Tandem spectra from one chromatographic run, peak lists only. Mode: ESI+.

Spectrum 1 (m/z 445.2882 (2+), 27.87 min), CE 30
73.0289	10
80.0553	13
87.0448	12
89.0606	100
90.0637	5
90.9774	5
91.0580	6
91.5902	8
91.5952	11
102.0682	12
124.0808	7
131.0702	5
133.0862	76
149.1187	6
155.0996	10
164.1052	6
177.1122	25
203.1280	6
243.8775	5
349.5210	4
359.0330	7
394.9638	4

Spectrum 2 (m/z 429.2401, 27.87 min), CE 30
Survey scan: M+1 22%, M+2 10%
60.9517	49
67.0143	58
90.9776	100
193.0009	68
231.0840	65
262.2383	66
335.1300	66

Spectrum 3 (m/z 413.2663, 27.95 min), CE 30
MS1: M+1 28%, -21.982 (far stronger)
55.0345	16
90.9774	29
153.9715	23
162.8460	22
178.8870	19
242.9773	19
251.0043	72
269.0139	100
356.3888	19
413.2661	32

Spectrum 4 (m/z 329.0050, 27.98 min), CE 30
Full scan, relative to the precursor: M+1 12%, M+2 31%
90.9771	5
98.9848	100
116.9950	3
126.1108	3
159.0420	7
174.9932	11
176.9899	5
184.9694	22
192.8367	3
227.0163	6
291.0772	2

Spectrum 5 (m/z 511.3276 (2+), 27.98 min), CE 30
73.0293	8
84.4126	8
87.0448	20
89.0605	100
91.5904	14
107.3606	7
109.6380	7
111.2658	8
124.0810	16
125.5388	8
133.0863	87
147.9047	8
155.0992	17
177.1125	27
332.4636	8

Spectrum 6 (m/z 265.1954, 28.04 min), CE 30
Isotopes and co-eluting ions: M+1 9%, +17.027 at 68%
59.0498	7
78.9980	11
84.9605	100
87.0448	14
97.0082	93
102.9708	12
120.0240	5
127.0732	59
128.0570	5
128.0765	5
132.0455	6
135.0026	9
139.0557	27
139.0728	74
145.0177	16
149.0240	12
163.0281	64
181.0383	13
181.1022	6
205.0748	12
225.1025	6
229.1423	4

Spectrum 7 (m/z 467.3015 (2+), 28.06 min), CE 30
73.0291	10
73.0655	4
80.0551	13
87.0446	12
89.0605	100
90.0636	5
91.5924	12
102.0683	13
107.0707	5
124.0810	10
131.0710	5
133.0862	76
134.0894	4
149.1173	5
155.0993	7
177.1125	32
199.1256	5
221.1377	5
298.8030	4
346.7568	3
549.2920	4
914.4302	4

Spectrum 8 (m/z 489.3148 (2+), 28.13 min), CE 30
73.0290	13
80.0552	11
87.0447	16
89.0605	100
90.0637	8
91.5916	13
91.5965	4
102.0681	14
124.0810	9
131.0707	5
133.0861	79
149.1177	8
152.8264	4
155.0999	8
177.1125	29
199.1254	5
278.5714	4
321.3177	4
327.2531	14
328.2564	6
453.6508	4
945.9259	5

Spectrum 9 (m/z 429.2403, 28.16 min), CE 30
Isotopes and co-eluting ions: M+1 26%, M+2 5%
56.9892	47
74.9023	49
90.9775	100
143.1790	52
164.1060	60
172.9480	63
174.0925	62
338.2808	74

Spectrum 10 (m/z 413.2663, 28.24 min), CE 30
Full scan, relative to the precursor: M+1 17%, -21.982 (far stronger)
70.0044	18
191.1971	20
204.7591	28
251.0045	58
269.0146	100
413.2688	38

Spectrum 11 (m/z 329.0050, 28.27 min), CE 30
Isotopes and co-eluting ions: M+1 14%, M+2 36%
90.9772	4
98.9847	100
159.0419	7
164.9189	2
174.9925	9
176.9902	4
184.9695	21
204.9297	2
212.8378	2
227.0163	3

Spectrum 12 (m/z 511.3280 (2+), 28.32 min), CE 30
73.0290	11
80.0554	9
87.0445	9
89.0605	100
91.5908	19
102.0684	10
131.0709	8
133.0863	57
149.1174	8
168.1556	8
177.1124	24
179.0148	7
197.5437	6
320.3480	7
331.3919	7
367.1129	7
410.3003	7
417.9722	7
425.4389	8
502.4778	8
758.2180	7
834.0988	8

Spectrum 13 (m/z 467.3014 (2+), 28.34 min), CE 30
73.0290	7
73.0656	3
80.0553	13
87.0446	11
89.0606	100
90.0639	4
91.5951	8
102.0682	10
102.5698	3
107.0709	3
124.0812	10
131.0710	4
133.0863	70
134.0898	4
149.1176	6
155.0997	4
175.0974	4
177.1124	26
221.1386	9
239.1515	3
283.1767	3
540.7346	3

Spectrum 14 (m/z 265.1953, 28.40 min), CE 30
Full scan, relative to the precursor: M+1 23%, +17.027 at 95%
59.0501	10
78.9980	10
84.9606	100
87.0448	12
90.9777	5
97.0085	90
101.0606	7
102.9712	18
112.8970	6
120.9814	6
127.0735	56
135.0035	12
139.0555	29
139.0730	60
140.0774	5
145.0176	22
149.0238	12
163.0283	56
181.0384	12
181.1022	6
191.8637	4
205.0757	13

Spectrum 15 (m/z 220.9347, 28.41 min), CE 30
58.0659	10
59.0500	11
76.0553	9
87.0450	100
90.9775	51
178.1228	18

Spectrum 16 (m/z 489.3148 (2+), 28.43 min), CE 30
73.0291	12
80.0554	9
87.0448	16
89.0606	100
90.0638	5
91.5924	15
102.0682	10
124.0813	9
133.0866	79
134.0906	5
149.1177	8
155.0997	7
177.1124	28
177.6123	4
185.6503	4
219.5040	4
267.1350	4
283.1742	4
327.2548	14
328.2585	6
397.9673	4
495.4974	4

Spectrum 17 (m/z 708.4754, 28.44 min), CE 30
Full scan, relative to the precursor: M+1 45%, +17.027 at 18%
149.0969	46
177.1287	28
205.1588	100
361.1579	44
408.8295	14
417.2206	71
472.8892	16
473.2812	37
474.2858	16
522.0273	17
600.2184	14
621.3709	20

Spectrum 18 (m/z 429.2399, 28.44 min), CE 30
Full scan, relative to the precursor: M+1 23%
59.9378	74
65.9586	65
128.1116	86
424.9785	100

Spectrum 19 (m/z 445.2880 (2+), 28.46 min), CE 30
67.7394	4
73.0292	10
73.0655	5
80.0552	14
87.0447	8
87.0814	4
89.0607	100
91.5937	9
102.0685	12
107.0708	5
124.0814	8
133.0865	70
134.0898	4
149.1180	6
150.9391	4
155.0989	8
177.1124	31
203.1271	5
209.2257	4
247.6438	4
546.0870	5
546.5223	4

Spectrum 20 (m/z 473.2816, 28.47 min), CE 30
76.0124	68
90.9936	72
133.9035	77
134.1710	75
169.0873	100
230.0223	80
276.1765	82
443.6757	95

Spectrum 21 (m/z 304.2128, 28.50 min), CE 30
69.0708	29
71.0500	2
111.1175	100
112.1208	8
199.1698	7

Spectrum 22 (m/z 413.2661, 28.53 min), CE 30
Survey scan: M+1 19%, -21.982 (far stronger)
74.9563	25
251.0038	84
269.0143	100
311.0607	46

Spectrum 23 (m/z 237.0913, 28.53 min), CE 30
78.9978	6
90.9774	5
97.0084	32
106.9927	60
111.0240	8
111.9853	10
113.9641	6
125.0031	100
130.9790	7
134.9873	30
146.9741	5
148.9904	5
149.0239	22
149.0396	5
152.9980	77
156.0107	5
167.0503	18
174.0215	7
177.0346	12
177.0554	6
179.1433	11
195.0447	13

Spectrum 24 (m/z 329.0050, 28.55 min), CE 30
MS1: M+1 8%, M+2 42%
90.9772	3
98.9848	100
159.0423	6
174.9925	8
176.9904	3
184.9697	22
227.0166	5

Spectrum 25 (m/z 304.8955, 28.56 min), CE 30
69.0707	30
71.0499	2
111.1175	100
112.1208	12
199.1697	7

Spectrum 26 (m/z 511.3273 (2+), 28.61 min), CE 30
73.0292	11
79.4947	8
80.0550	14
87.0446	28
89.0606	100
91.5897	15
91.5955	20
107.0706	11
110.4162	9
130.7195	8
133.0862	97
146.0940	11
166.1221	10
177.1125	31
179.2804	8
255.3548	9
339.2226	9
377.0550	10

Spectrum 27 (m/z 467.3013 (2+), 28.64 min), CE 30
73.0291	9
73.0656	4
80.0553	6
87.0446	12
89.0605	100
90.0633	5
91.5896	4
91.5955	7
102.0680	12
102.5697	4
107.0709	3
124.0807	7
131.0701	4
133.0863	72
146.0942	3
149.1174	3
155.0994	5
175.0973	4
177.1124	27
199.1255	6
221.1380	4
239.1484	4

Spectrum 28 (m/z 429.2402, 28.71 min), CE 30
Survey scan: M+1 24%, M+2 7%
59.0251	44
71.0860	48
90.9773	71
327.0782	100
381.8836	64

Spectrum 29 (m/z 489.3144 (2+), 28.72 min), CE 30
73.0293	9
80.0554	8
87.0446	18
89.0606	100
90.0638	5
91.5944	12
101.8566	4
102.0682	7
124.0811	11
131.0706	5
133.0863	87
134.0893	4
146.0945	9
149.1175	5
155.0998	9
177.1125	26
199.1258	6
221.1382	7
283.1769	5
327.2521	6
328.2565	10
431.0941	5

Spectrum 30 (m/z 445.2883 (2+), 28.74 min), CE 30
73.0293	8
80.0552	5
87.0446	13
89.0605	100
91.5908	7
91.5959	6
96.0050	5
97.1733	5
102.0681	15
107.0714	9
124.0810	14
133.0863	93
134.0901	7
139.1120	7
155.0994	7
177.1122	33
178.1163	5
203.1278	32
204.1315	10
221.1391	13
359.0270	8
808.4063	6

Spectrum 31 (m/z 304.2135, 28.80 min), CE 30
69.0707	30
71.0499	2
111.1174	100
112.1207	7
199.1696	7

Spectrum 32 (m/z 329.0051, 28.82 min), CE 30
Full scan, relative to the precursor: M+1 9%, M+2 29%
90.9774	2
98.9848	100
159.0417	6
174.9926	10
176.9897	4
184.9696	18
193.1290	2
210.7856	2
227.0152	3

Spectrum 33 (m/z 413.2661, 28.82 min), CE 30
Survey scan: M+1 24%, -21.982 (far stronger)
96.9221	25
226.9674	31
251.0045	86
253.7635	34
269.0144	100
283.0354	25
301.1420	55
305.1686	29
311.0598	33

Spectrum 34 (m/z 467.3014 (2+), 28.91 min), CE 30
69.0706	4
73.0293	11
80.0553	12
87.0452	16
89.0606	100
90.0636	6
91.5916	8
102.0682	15
107.0708	4
124.0810	9
133.0865	85
149.1174	7
155.0997	9
177.1128	34
199.1271	5
221.1394	4
375.7536	3
520.0937	4
549.7940	4
724.8874	4
770.3936	4
786.5458	4

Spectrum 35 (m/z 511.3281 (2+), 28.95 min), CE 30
73.0291	8
84.9119	9
87.0448	16
89.0606	100
91.5942	28
99.2884	7
102.0676	10
124.0809	9
131.0711	8
131.1655	7
133.0862	81
134.0907	7
155.0996	11
173.1716	6
177.1127	37
204.3001	6
225.9236	7
245.9973	6
290.5687	7
359.4512	7
473.1994	8
656.7086	7

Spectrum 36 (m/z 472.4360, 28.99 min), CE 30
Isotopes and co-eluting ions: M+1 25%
57.2564	17
77.4306	20
83.7182	20
91.5921	100
140.0564	23
211.0714	24

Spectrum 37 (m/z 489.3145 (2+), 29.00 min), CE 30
73.0292	12
80.0552	11
87.0448	17
89.0606	100
91.5926	17
102.0684	14
124.0809	8
131.0708	5
133.0863	83
149.1179	8
155.0995	9
168.1087	5
177.1123	36
178.1153	5
221.1398	7
239.1487	5
283.1741	6
327.2546	14
328.2576	10
449.3609	39
666.3325	5
737.4897	5

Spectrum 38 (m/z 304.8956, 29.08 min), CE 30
69.0707	31
70.0741	2
71.0500	2
111.1175	100
112.1207	12
199.1696	6

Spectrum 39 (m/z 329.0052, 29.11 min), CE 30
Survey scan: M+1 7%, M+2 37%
90.9775	4
98.9848	100
112.8962	3
134.0859	2
159.0425	8
174.9928	10
176.9889	4
184.1612	3
184.9694	17
193.2461	2
202.1559	2
202.9794	3
207.1019	2
227.0158	4

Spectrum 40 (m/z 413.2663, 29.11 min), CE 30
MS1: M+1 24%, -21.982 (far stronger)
66.9241	20
89.0162	22
203.1633	22
251.0043	84
269.0144	100
311.0591	30
398.1857	24
413.2706	35

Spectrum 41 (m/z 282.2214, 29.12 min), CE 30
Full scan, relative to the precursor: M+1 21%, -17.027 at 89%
58.1076	5
58.1106	5
71.8727	5
81.7430	5
90.9773	10
91.5904	11
91.5954	8
127.6644	6
179.3977	6
282.2219	100

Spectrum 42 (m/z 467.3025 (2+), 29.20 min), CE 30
73.0291	11
80.0553	8
87.0447	13
89.0606	100
90.0635	5
91.5953	10
102.0686	13
107.0709	4
124.0812	8
131.0705	4
133.0864	80
134.0893	4
146.0939	5
149.1183	6
155.0993	9
164.1048	4
177.1126	28
221.1388	7
283.1779	5
363.0248	8
364.0263	4
378.8072	4

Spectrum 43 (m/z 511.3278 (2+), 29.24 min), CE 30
73.0291	9
80.0547	9
86.7149	7
87.0447	11
89.0605	100
91.5944	21
100.5607	7
102.0680	8
120.6537	7
133.0863	68
149.1180	9
158.2740	8
171.4922	7
177.1123	36
219.7408	8
221.1382	11
290.2419	8
949.1635	10

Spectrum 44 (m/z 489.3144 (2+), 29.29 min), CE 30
73.0293	8
80.0554	7
87.0445	14
89.0606	100
91.5941	11
102.0680	13
107.0712	4
113.0602	4
124.0811	5
131.0704	4
133.0864	82
134.0901	9
146.0943	6
149.1178	7
155.0993	9
177.1123	25
221.1373	7
327.2534	12
328.2594	5
360.0295	4
449.3605	12
591.6797	4

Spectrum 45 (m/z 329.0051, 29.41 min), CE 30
90.9772	3
98.9848	100
159.0419	8
174.9928	11
176.9890	4
184.9698	18
227.0165	3
250.1278	2
264.9865	3
271.7491	2

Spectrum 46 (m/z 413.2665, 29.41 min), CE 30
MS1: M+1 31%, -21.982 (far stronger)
90.9777	22
122.9219	19
134.0630	23
251.0040	54
268.8736	22
269.0142	100
301.1408	33
311.6695	25
413.2657	30

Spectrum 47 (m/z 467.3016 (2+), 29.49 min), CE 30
73.0290	8
73.0656	4
80.0556	14
87.0449	14
89.0606	100
91.5915	5
102.0680	14
107.0710	6
124.0811	8
133.0864	72
134.0900	6
146.0937	5
149.1175	6
155.0988	4
155.6012	4
177.1124	30
221.1391	5
283.1747	4
414.4824	3
545.3828	3
637.7162	4
648.6472	4

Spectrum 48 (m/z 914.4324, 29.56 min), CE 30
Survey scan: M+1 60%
83.0499	7
86.9473	6
91.0550	24
94.9925	5
119.0862	100
145.0810	6
152.9863	6
186.9137	6
223.0539	7
226.9872	11
251.0866	6
263.0827	12
341.1324	9
352.2144	7
395.2357	7
489.9713	6
539.1689	7
640.5317	7
647.6271	7
673.2448	9
869.3688	16
870.3650	11

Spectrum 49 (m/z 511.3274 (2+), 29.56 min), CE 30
73.0293	9
87.0446	17
89.0605	100
91.5924	19
102.0684	9
103.8904	7
118.5873	7
133.0863	83
151.3199	8
155.0994	19
177.1127	29
364.8358	8
390.3027	9
434.9616	8
892.8268	9

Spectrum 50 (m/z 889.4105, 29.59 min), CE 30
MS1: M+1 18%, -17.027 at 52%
91.0552	20
92.0582	3
119.0862	100
120.0895	42
121.0928	5
223.0529	6
263.0836	9
264.0876	8
279.1671	3
341.1308	7
342.1331	9
395.2401	4
396.2383	4
397.2492	4
516.1466	4
557.1761	4
607.2500	3
634.2206	4
635.2201	6
675.2556	7
755.5155	4
871.3799	5

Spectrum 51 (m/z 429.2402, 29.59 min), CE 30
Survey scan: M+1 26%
52.9110	30
79.9218	34
81.0701	37
90.9774	39
139.1125	50
203.1278	78
204.1318	100
249.9686	38

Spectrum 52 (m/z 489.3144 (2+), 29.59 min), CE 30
73.0294	8
80.0552	7
87.0451	20
89.0605	100
91.5950	11
102.0680	8
105.0566	3
124.0816	5
133.0863	76
146.0945	5
149.1177	8
155.0995	3
164.1054	6
175.0973	4
177.1122	32
178.1154	4
199.1259	10
221.1396	7
327.2534	14
328.2574	6
338.7074	4
736.6877	4

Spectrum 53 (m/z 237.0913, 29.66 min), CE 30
59.0499	7
72.9379	5
78.9977	8
97.0082	39
106.9926	57
111.0241	6
111.9850	9
125.0031	100
130.9793	8
134.9871	40
148.9893	7
149.0237	35
152.9977	86
156.0111	7
159.1173	5
161.1339	7
167.0496	23
177.0342	14
179.1433	12
195.0447	10
201.1646	6
237.0919	6

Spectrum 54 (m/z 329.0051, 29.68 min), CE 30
90.9774	4
98.9848	100
124.9236	3
133.9925	2
158.9469	3
159.0422	9
174.9923	8
176.9893	4
184.9700	21
227.0173	3
260.9215	3

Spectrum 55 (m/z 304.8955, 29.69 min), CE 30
69.0707	33
70.0740	2
71.0499	2
111.1175	100
112.1207	11
199.1698	5

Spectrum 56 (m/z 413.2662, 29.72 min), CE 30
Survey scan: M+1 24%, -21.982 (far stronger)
58.0886	21
213.9835	30
235.2463	25
251.0042	81
269.0146	100
406.1512	25
413.2688	48

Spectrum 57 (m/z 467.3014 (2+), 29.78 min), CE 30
73.0290	13
73.0655	5
80.0552	10
80.8837	3
87.0447	13
89.0605	100
90.0637	4
91.5919	8
102.0681	13
117.2431	4
124.0811	12
125.5706	3
126.6109	3
133.0862	83
134.0898	3
146.0949	4
149.1174	7
155.0993	5
177.1120	30
221.1391	7
261.6206	3
283.1765	3

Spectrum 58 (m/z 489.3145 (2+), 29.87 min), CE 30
73.0289	9
80.0553	7
80.5570	6
87.0447	17
89.0605	100
91.5926	14
102.0683	13
124.0813	6
131.0708	7
133.0863	82
134.0892	5
138.7753	5
149.1176	5
155.0994	6
177.1126	24
199.1253	5
216.8881	5
230.7722	5
302.5807	5
327.2530	10
331.0302	5
385.8192	5

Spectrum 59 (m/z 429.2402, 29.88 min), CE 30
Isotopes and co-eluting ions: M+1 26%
72.0874	49
84.0832	41
90.9776	56
93.0125	46
95.0860	61
103.0401	56
146.1809	52
154.0502	45
203.1291	79
204.1316	100
405.8680	57

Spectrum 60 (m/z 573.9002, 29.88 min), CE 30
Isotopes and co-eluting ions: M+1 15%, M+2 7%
52.9401	69
67.9400	88
356.2725	90
391.0908	100
475.2241	93

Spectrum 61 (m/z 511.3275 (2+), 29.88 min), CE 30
74.0591	8
89.0606	100
91.5955	24
102.0682	9
133.0862	76
177.1125	30
284.9053	9

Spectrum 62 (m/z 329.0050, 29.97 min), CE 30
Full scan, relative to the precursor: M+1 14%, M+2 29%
90.9774	4
98.9847	100
159.0424	7
174.9927	10
176.9895	4
184.9693	14
227.0169	4
273.8018	2
327.3822	2

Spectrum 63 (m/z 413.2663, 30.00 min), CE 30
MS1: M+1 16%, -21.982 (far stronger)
131.0417	26
226.9700	21
251.0044	69
269.0134	100
301.1394	30
311.0610	29
329.4024	22

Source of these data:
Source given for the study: Reticulitermes speratus
Acquired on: Q Exactive
Sample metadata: isolate: SMC_MT552; organism: Reticulitermes speratus; tissue: Soldier midgut content
Repository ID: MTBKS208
